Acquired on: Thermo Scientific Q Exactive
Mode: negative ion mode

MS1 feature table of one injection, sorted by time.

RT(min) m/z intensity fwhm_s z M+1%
5.76 239.997 1.5e5 2 - -
5.76 311.169 1.5e5 9 - -
5.76 317.160 1.2e5 2 - -
5.76 361.187 1.1e5 2 - -
5.76 305.160 1.1e5 2 - -
5.76 333.155 1.0e5 2 - -
5.76 72.009 9.5e4 5 - -
5.76 347.171 8.3e4 2 - -
5.76 299.150 7.8e4 2 - -
5.76 346.260 7.3e4 3 - -
5.76 245.043 6.9e4 8 - -
5.76 194.988 4.9e4 2 - -
5.76 102.020 3.9e4 8 - -
5.77 360.989 2.5e5 2 - -
5.77 265.075 2.2e5 2 - -
5.77 264.016 1.3e5 3 - -
5.77 246.981 1.2e5 3 - -
5.77 120.017 7.5e4 3 - -
5.78 364.060 3.3e5 3 - -
5.78 381.009 2.9e5 4 - -
5.78 463.012 2.8e5 5 - -
5.78 446.063 2.8e5 4 - -
5.78 813.014 2.5e5 4 - -
5.78 346.019 2.5e5 4 - -
5.78 82.003 2.2e5 2 - -
5.78 225.994 1.9e5 2 - -
5.78 390.001 1.9e5 2 - -
5.78 615.995 1.2e5 3 - -
5.79 697.998 2.0e5 3 - -
5.79 740.003 1.9e5 3 - -
5.79 307.998 1.8e5 2 - -
5.79 895.017 1.6e5 3 - -
5.79 545.015 1.6e5 3 - -
5.79 97.029 7.9e4 13 - -
5.80 141.967 3.1e5 4 - -
5.80 805.029 7.9e4 4 - -
5.81 468.708 3.1e5 4 - -
5.81 203.032 2.4e5 21 - -
5.81 374.006 7.6e4 8 - -
5.82 526.987 2.1e5 4 - -
5.82 575.997 8.6e4 3 - -
5.82 962.550 7.7e4 4 - -
5.82 764.026 7.5e4 3 - -
5.83 550.623 1.9e5 4 - -
5.84 809.523 2.7e5 4 2 71
5.84 444.984 2.6e5 10 - -
5.84 140.856 2.4e5 6 - -
5.84 198.975 2.0e5 6 - -
5.84 140.990 1.9e5 5 - -
5.84 715.649 1.2e5 9 - -
5.84 282.976 9.2e4 5 - -
5.84 140.977 6.7e4 3 - -
5.84 826.015 6.0e4 4 - -
5.85 633.543 2.4e5 8 - -
5.85 553.011 2.3e5 19 - -
5.85 701.022 1.8e5 2 - -
5.85 714.422 1.2e5 6 - -
5.85 292.003 9.7e4 15 - -
5.85 577.549 9.4e4 8 - -
5.85 85.595 7.4e4 9 - -
5.86 124.002 2.8e5 6 - -
5.86 209.999 2.6e5 5 - -
5.87 768.521 3.5e5 8 2 53
5.87 619.019 1.9e5 5 - -
5.87 292.011 9.0e4 10 - -
5.87 973.026 2.5e5 7 - -
5.87 891.526 2.3e5 8 - -
5.87 469.360 2.0e5 3 - -
5.87 632.522 2.0e5 6 - -
5.88 140.749 9.4e4 6 - -
5.89 82.003 2.1e5 8 - -
5.89 932.527 1.8e5 7 - -
5.89 364.979 8.2e4 8 - -
5.90 636.043 2.4e5 3 - -
5.90 839.545 2.2e5 3 - -
5.91 897.498 3.0e5 15 - -
5.91 850.524 3.0e5 9 - -
5.92 283.028 3.1e5 23 - -
5.92 691.187 1.9e5 10 - -
5.93 73.029 2.2e5 4 - -
5.94 141.037 3.2e5 9 - -
5.94 727.520 3.0e5 12 - -
5.94 82.003 2.4e5 4 - -
5.94 225.027 2.2e5 8 - -
5.94 862.003 1.6e5 3 - -
5.94 141.050 1.1e5 7 - -
5.94 627.018 8.0e4 11 - -
5.95 141.058 1.6e5 11 - -
5.96 591.024 3.0e5 9 - -
5.96 822.005 2.1e5 9 - -
5.96 471.008 7.9e4 7 - -
5.96 125.993 6.5e4 8 - -
5.97 610.069 2.5e5 6 - -
5.97 604.014 2.5e5 4 - -
5.97 411.991 1.3e5 4 - -
5.97 141.286 9.3e4 3 - -
5.98 645.517 2.3e5 4 - -
5.98 428.022 2.0e5 10 - -
5.98 140.838 2.0e5 6 - -
5.98 226.027 1.8e5 9 - -
5.98 264.016 1.7e5 9 - -
5.98 447.035 1.6e5 4 - -
5.98 973.526 1.6e5 8 - -
5.98 197.043 8.3e4 11 - -
5.98 604.515 6.2e4 11 - -
5.99 140.862 9.7e4 8 - -
5.99 97.027 7.0e4 8 - -
6.00 365.032 2.7e5 14 - -
6.00 780.000 2.7e5 5 - -
6.00 140.008 1.5e5 4 - -
6.00 251.071 1.5e5 2 - -
6.00 157.012 1.4e5 6 - -
6.00 72.009 7.4e4 5 - -
6.00 646.017 6.2e4 8 - -
6.01 417.322 2.7e5 32 - -
6.01 468.705 2.4e5 4 - -
6.01 944.005 1.9e5 5 - -
6.01 545.015 1.6e5 7 - -
6.01 575.996 1.4e5 8 - -
6.01 550.619 1.3e5 2 - -
6.01 364.979 6.4e4 4 - -
6.02 697.998 2.6e5 7 2 60
6.02 635.015 1.3e5 18 - -
6.02 387.267 2.8e5 8 - -
6.02 780.503 1.2e5 5 - -
6.02 493.994 1.1e5 7 - -
6.02 486.006 5.0e4 3 - -
6.03 365.063 1.1e5 5 - -
6.03 692.072 1.1e5 10 - -
6.04 328.984 2.0e5 30 - -
6.04 143.071 1.7e5 6 - -
6.04 750.980 9.8e4 6 - -
6.05 74.024 2.8e5 3 - -
6.05 615.994 2.5e5 8 2 56
6.05 199.009 1.7e5 7 - -
6.05 657.498 1.0e5 6 - -
6.06 463.012 2.6e5 13 - -
6.06 533.991 1.7e5 5 - -
6.06 137.991 1.5e5 12 - -
6.06 171.027 9.0e4 9 - -
6.06 211.059 3.4e4 6 - -
6.07 116.072 3.5e5 15 - -
6.07 245.043 2.6e5 8 - -
6.07 141.042 2.5e5 4 - -
6.07 141.178 1.7e5 5 - -
6.07 142.996 1.2e5 19 - -
6.07 832.981 1.1e5 5 - -
6.07 140.009 1.1e5 5 - -
6.07 141.059 1.0e5 5 - -
6.07 141.047 1.0e5 4 - -
6.07 575.495 9.6e4 2 - -
6.07 873.982 9.1e4 2 - -
6.07 447.066 7.5e4 7 - -
6.07 529.037 3.0e4 5 - -
6.08 122.022 1.5e5 3 - -
6.08 283.060 8.3e4 8 - -
6.08 346.260 8.2e4 5 - -
6.08 136.991 6.3e4 3 - -
6.08 553.987 4.1e4 5 - -
6.09 668.977 1.2e5 6 - -
6.09 926.965 7.1e4 5 - -
6.09 285.026 3.6e4 9 - -
6.09 417.213 3.0e4 9 - -
6.10 627.975 2.1e5 3 - -
6.10 709.978 1.2e5 5 - -
6.10 648.046 5.5e4 6 - -
6.10 142.303 3.2e4 5 - -
6.11 82.003 9.3e4 6 - -
6.11 197.049 7.7e4 8 - -
6.11 489.270 3.7e4 6 - -
6.12 307.998 3.0e5 6 - -
6.12 484.040 1.6e5 6 - -
6.12 120.017 1.1e5 11 - -
6.12 566.043 8.6e4 6 - -
6.12 141.285 5.9e4 5 - -
6.12 545.972 5.6e4 5 - -
6.12 762.960 4.8e4 7 - -
6.13 320.034 3.1e5 5 - -
6.13 472.003 1.5e5 10 - -
6.13 317.160 1.3e5 7 - -
6.13 519.347 9.0e4 5 - -
6.13 554.006 8.5e4 3 - -
6.13 180.038 7.5e4 6 - -
6.13 239.060 7.1e4 9 - -
6.13 680.957 6.3e4 8 - -
6.13 379.234 5.8e4 3 - -
6.13 297.243 5.4e4 172 - -
6.13 177.092 5.0e4 7 - -
6.14 225.994 3.2e5 10 - -
6.14 265.075 2.4e5 8 - -
6.14 402.037 2.4e5 6 - -
6.14 238.031 1.6e5 6 - -
6.14 168.066 1.3e5 7 - -
6.14 163.024 1.3e5 5 - -
6.14 352.213 1.1e5 5 - -
6.14 375.202 1.0e5 7 - -
6.14 361.187 9.6e4 6 - -
6.14 241.108 9.5e4 6 - -
6.14 277.129 7.7e4 6 - -
6.14 435.223 7.5e4 5 - -
